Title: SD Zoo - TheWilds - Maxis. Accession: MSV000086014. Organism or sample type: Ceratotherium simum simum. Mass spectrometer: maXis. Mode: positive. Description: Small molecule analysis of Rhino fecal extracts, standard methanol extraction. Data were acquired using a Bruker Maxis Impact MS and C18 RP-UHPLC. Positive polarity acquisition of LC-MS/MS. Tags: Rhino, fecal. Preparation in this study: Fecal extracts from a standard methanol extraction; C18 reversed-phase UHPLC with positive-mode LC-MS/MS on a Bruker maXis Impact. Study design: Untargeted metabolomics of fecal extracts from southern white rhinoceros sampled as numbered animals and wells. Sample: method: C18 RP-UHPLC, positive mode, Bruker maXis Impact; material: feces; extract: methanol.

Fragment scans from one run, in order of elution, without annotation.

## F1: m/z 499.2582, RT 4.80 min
305.1282:100 287.1176:72 269.1057:39 499.2581:14 306.1320:12 323.1391:9 251.0956:9 288.1223:8 231.0938:5

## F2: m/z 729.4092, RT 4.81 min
499.2575:100 305.1278:80 287.1166:24 500.2671:23 306.1354:14 269.1053:14 209.0808:12 501.2543:10 727.4115:7 383.1708:7 497.2401:7 503.2556:7 237.1119:7 288.1202:6 339.1466:6 156.0992:6 253.1403:6 285.1231:6 137.0600:6 223.0930:5 193.0850:5 211.0936:5

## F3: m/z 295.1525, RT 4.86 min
279.0759:100 264.0529:18 237.1100:8 145.1013:6 210.0790:6 259.0616:6 280.0888:6

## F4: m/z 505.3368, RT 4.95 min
505.3361:100 503.3020:7 187.1472:7 121.1030:5 173.1346:4 413.2494:4 109.0648:3 213.1296:3 185.1306:3 445.1406:3 277.1071:3 159.1184:3 207.1384:3 107.0849:3 161.1322:3 170.0607:3 189.1630:3 336.9879:3

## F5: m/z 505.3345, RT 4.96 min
505.3347:100 503.3335:11 173.1357:7 159.1172:6 503.2891:6 250.1824:5 123.0428:5 121.1034:5 149.0989:5 133.1011:4 199.1497:4 91.0557:4 503.2594:4 486.3398:4 185.1373:4 157.1037:4 123.0790:4 137.0573:4 367.2317:4 201.1275:3

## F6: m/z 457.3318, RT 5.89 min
457.3286:100 133.1003:25 147.1175:25 145.1025:25 189.1662:24 201.1658:21 161.1322:21 121.1042:21 187.1479:20 159.1162:20 163.1490:19 173.1341:19 177.1651:17 203.1793:17 149.1313:14 199.1470:14 119.0869:14 191.1810:13 185.1330:13 175.1466:12 205.1954:12 123.0815:11 121.0638:10 219.1786:10 95.0865:10 455.3229:10 105.0693:10 109.1009:10 157.1045:9 163.1137:9 137.0572:9 115.0865:9 437.3433:9 139.1136:8 215.1805:8 241.1961:8

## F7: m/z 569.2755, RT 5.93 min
569.2779:100 123.0424:17 388.2003:13 237.1102:13 193.0844:12 567.2661:10 195.0991:8 295.1520:8 297.2451:7 281.1317:6 255.1186:6 209.0782:6 159.1144:6 211.0948:6 311.1475:6 179.0691:5 247.0930:5 567.3231:5 225.0766:5 253.1000:5

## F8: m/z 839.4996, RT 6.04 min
839.4989:100 381.1904:6 189.0448:5 837.3912:5 421.2081:4 197.0791:4 383.1818:4 352.2900:4 261.1735:4 313.1655:4

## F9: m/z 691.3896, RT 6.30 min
691.3903:100 619.3367:12 506.2514:8 620.3420:6 462.2485:5 181.0864:4 197.0815:4 479.3062:3 689.3663:3 137.0599:3 311.1482:3 237.1118:3 591.3437:2 688.4188:2 535.3276:2 341.1607:2 335.1942:2

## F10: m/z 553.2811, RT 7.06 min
553.2814:100 551.2659:58 551.3551:21 522.2292:21 523.2315:12 523.2769:8 525.2846:7 179.0673:6 237.1093:5 453.2719:5 123.0416:5 524.2719:5 195.0998:5 181.0818:5 311.1494:4 524.2329:4 237.0871:4 121.0636:4 509.2616:4 421.1965:4 295.1566:3 510.2621:3 223.0979:3 494.2311:3 351.1771:3 137.0593:3 479.2072:3 177.0870:3 508.2624:3 263.1632:3 321.1654:3 173.0979:3 253.1032:3

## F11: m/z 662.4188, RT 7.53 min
662.4182:100 589.3573:38 590.3599:15 476.2736:12 462.2586:7 548.3299:6 222.1110:5 477.2769:5 534.3184:5 335.1927:4 463.2662:3 377.2065:3 277.1540:2 549.3324:2 363.1894:2 591.3609:2 279.1350:2 263.1371:2 543.3527:2

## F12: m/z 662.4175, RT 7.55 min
662.4179:100 589.3577:46 476.2758:19 590.3630:15 462.2584:8 548.3323:8 222.1124:6 335.1942:4 263.1376:4 591.3627:4 534.3158:4 377.2032:3 477.2751:3 435.2490:3 349.2101:3 463.2633:3 277.1538:3 549.3326:2 363.1906:2 150.0543:2

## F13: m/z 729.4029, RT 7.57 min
661.4141:100 662.4166:49 389.2038:44 488.2693:36 683.3967:32 684.3970:17 611.3340:14 520.3400:14 589.3570:10 663.4220:9 489.2725:8 425.2163:6 137.0585:6 612.3444:6 521.3363:6 627.3359:6 664.4290:6 123.0406:5 391.2017:5 311.1487:4

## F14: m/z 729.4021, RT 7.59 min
661.4155:100 662.4195:33 389.2024:33 488.2688:26 683.3986:25 520.3401:15 589.3554:11 611.3390:9 663.4193:9 684.4067:7 195.1022:6 489.2820:6 490.2733:6 390.2083:5 627.3405:4 661.3263:4

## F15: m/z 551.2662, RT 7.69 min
551.2648:100 549.2458:29 478.2382:25 123.0439:18 237.1066:10 535.2666:9 533.2513:9 181.0847:8 523.2736:8 479.2382:8 295.1442:6 137.0575:6 197.0811:6 523.2212:5 421.2374:5 267.1176:5 423.2444:5 536.2454:5 351.1813:5 521.2643:4 475.2529:4 123.0807:4 492.2459:4 548.3870:4 493.2401:4 217.0816:4 99.0469:4

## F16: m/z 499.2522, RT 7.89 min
123.0418:100 295.1544:91 237.1089:81 223.0934:55 163.0727:52 497.3568:51 253.1089:50 309.1708:45 195.1014:43 179.1045:43 179.0705:42 193.0866:42 123.0814:39 181.0841:38 499.2585:35 177.0882:33 267.1235:32 313.2020:31 235.1359:30 351.1754:30 439.2267:29 497.2810:29 157.0187:27 305.1551:27 165.0516:27 251.1226:27 370.1854:26 239.0853:25 111.0791:25 311.1530:25

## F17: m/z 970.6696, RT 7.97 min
970.6660:100 181.0853:2 211.0908:2

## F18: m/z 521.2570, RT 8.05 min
521.2562:100 519.2609:11 237.1086:6 493.2588:6 123.0435:5 462.2373:4 449.2777:4 293.1354:4 223.0937:4 495.2706:3 351.1754:3 197.0810:3 235.1297:3 305.1314:3 195.1003:3 463.2484:3 272.1542:3

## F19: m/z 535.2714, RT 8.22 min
535.2722:100 123.0412:3 476.2535:3 507.2824:2 463.2916:2 464.2877:2 251.1272:2 309.1668:1 533.2684:1 351.1786:1 463.2439:1 255.1227:1 520.2565:1 282.2803:1 279.1198:1 311.1473:1 119.0867:1 477.2700:1 421.2260:1 506.2386:1

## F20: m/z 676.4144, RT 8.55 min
676.4122:100 237.1124:10 137.0588:8 573.4662:8 195.0983:7 562.3510:6 209.0753:5 123.0806:4 123.0427:4 197.0783:3 211.0910:3 181.0828:3 449.2957:3 324.1516:3 463.2875:3 191.0707:3 673.4690:3 385.1857:3 574.4610:3 207.1064:3 233.1177:3 371.2101:3

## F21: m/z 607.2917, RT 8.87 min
607.2919:100 547.2692:21 197.0773:12 548.2726:11 137.0578:9 293.1341:7 209.0779:7 123.0412:6 223.0951:6 295.1507:6 237.1098:6 355.0676:6 291.1348:6 195.0965:5 323.1412:5 325.1603:5 255.1189:5 461.2303:5 605.3263:5 460.2221:5 403.1934:5 321.1695:4 265.1096:4 235.1319:4 207.1011:4 269.1339:4 391.2577:4 549.2754:4 305.1394:4 239.0918:3 253.1447:3 335.2219:3 309.1703:3 222.0889:3

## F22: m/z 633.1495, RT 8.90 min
633.1498:100 181.0826:9 123.0419:7 197.0793:7 345.1550:6 295.1553:6 329.1526:6 137.0589:5 255.1237:5 369.1937:4 631.4757:4 179.0692:4 383.2059:4 341.1564:4 358.0756:4 325.1661:4 296.1534:4 443.2075:4 383.1819:3 183.0631:3 179.1040:3 311.1449:3 239.1293:3 329.2479:3 251.1275:3 335.2278:3 101.0689:3 327.1437:3 239.0888:3 294.0988:3 237.1097:3 631.3326:3 571.4302:3 571.4653:3 630.3156:3 138.0627:3

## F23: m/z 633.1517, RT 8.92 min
633.1498:100 181.0849:17 197.0810:13 237.1094:9 209.0773:9 123.0416:8 631.4527:7 295.1601:7 253.1010:7 313.1612:7 137.0565:5 297.1327:5 307.1474:5 329.1577:5 223.0952:5 405.3365:5 499.2552:5 179.1064:5 239.0910:4 251.0891:4 285.1357:4 179.0704:4 311.1553:4 251.1270:4 309.1296:4 226.9537:4 387.2019:4 283.1532:4 431.1811:4 163.0719:4 191.0314:4 349.2065:4

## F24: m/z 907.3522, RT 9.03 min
907.3491:100 483.2234:3 397.1781:3 123.0438:3 209.0772:3 163.0752:3 905.5832:3 179.1061:3 295.1539:3 367.1751:2

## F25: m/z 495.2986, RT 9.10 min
495.3012:100 237.1091:13 123.0432:13 195.1024:5 493.2400:5 197.0806:5 179.0671:5 295.1524:5 181.0839:5 309.1714:4 235.1308:4 205.0858:4 137.0598:4 193.0858:4 207.1028:4 255.1201:3 165.0549:3 311.1524:3 209.0815:3 423.2360:3 251.1253:3 293.1409:3 265.1446:2 235.0928:2 307.1515:2 209.1159:2 249.1141:2 111.0869:2 277.1379:2 223.0966:2 367.1693:2 437.2581:2 323.1468:2 175.0359:2 435.2162:2 239.0842:2

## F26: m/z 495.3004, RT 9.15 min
495.2993:100 237.1097:16 123.0420:11 193.0816:9 209.0780:6 293.1382:5 121.0629:5 323.1460:5 195.0985:5 309.1319:5 267.1230:4 163.0749:4 493.2380:4 253.1057:4 179.0704:4 181.0855:4 309.1665:4 191.0672:4 235.0929:4 265.1047:4 307.1540:4 253.1399:4 249.1112:3 251.1236:3 277.1387:3 165.0535:3 311.1420:3 205.0876:3 265.1379:3 211.0925:3 351.1753:3 221.1237:3 137.0600:3 307.1123:3 235.1322:3 184.8900:3

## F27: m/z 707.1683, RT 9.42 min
707.1686:100 123.0429:15 367.1683:13 311.1498:10 237.1087:10 365.1961:10 295.1527:10 323.1469:10 197.0836:10 137.0586:9 329.1581:9 181.0830:9 179.1056:8 705.3685:7 269.1357:7 223.0935:7 309.1392:7 423.2281:7 267.1215:7 369.1876:7 309.1637:7 193.0834:6 335.1502:6 226.9529:6 179.0669:6 307.1539:6 345.1485:6 705.4412:6 379.1677:6 325.1552:5 351.1767:5 363.1645:5 385.1867:5 235.1310:5 299.0483:5 409.1838:5

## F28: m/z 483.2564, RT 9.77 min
237.1105:100 123.0433:87 295.1520:62 179.0678:53 193.0837:41 181.0830:41 195.0998:39 235.1327:36 483.2596:34 251.1266:29 223.0949:26 481.2740:24 353.1920:22 253.1387:21 137.0574:20 293.1378:20 209.0788:18 255.1199:18 481.2397:18 277.1408:17 351.1749:16 177.0932:15 279.1591:14 121.0632:14 311.1830:14 163.0721:13 238.1122:13 251.0894:13 253.1046:13 293.1679:13 207.0993:12 349.1607:12 283.1196:12 197.0742:12 367.2091:12 325.1239:11

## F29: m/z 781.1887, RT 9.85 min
781.1829:100 237.1118:12 195.1007:10 223.0939:10 209.0816:10 123.0438:9 351.1863:7 251.1270:7 309.1347:7 193.0836:6 239.0883:6 283.1175:6 423.1980:6 385.1872:6 425.2122:6 226.9525:6 381.1870:6 393.1828:6 421.2225:6 441.2102:6 216.9215:6 158.9641:5 777.4225:5 163.0720:5 367.1700:5 481.1987:5 443.2233:5 455.2270:5 295.1501:5 335.1840:5 197.0794:5 483.2479:4 137.0554:4 311.1433:4 343.1920:4 299.0688:4

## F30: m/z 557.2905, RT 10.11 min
123.0420:100 237.1092:100 181.0841:62 295.1523:61 195.1000:51 251.1258:42 137.0593:36 197.0775:35 223.0935:35 557.2882:34 311.1483:33 193.0855:31 209.0776:28 555.2797:26 179.0706:26 235.1326:23 177.0914:23 239.1247:22 255.1205:20 158.9648:19 267.1194:18 238.1104:17 325.1617:16 369.1899:16 179.1035:16 165.0516:15 253.1047:15 249.1100:15 367.2079:15 226.9533:14 309.1670:13 351.1799:13 353.1945:13 293.1733:13 90.9765:12 209.1151:12
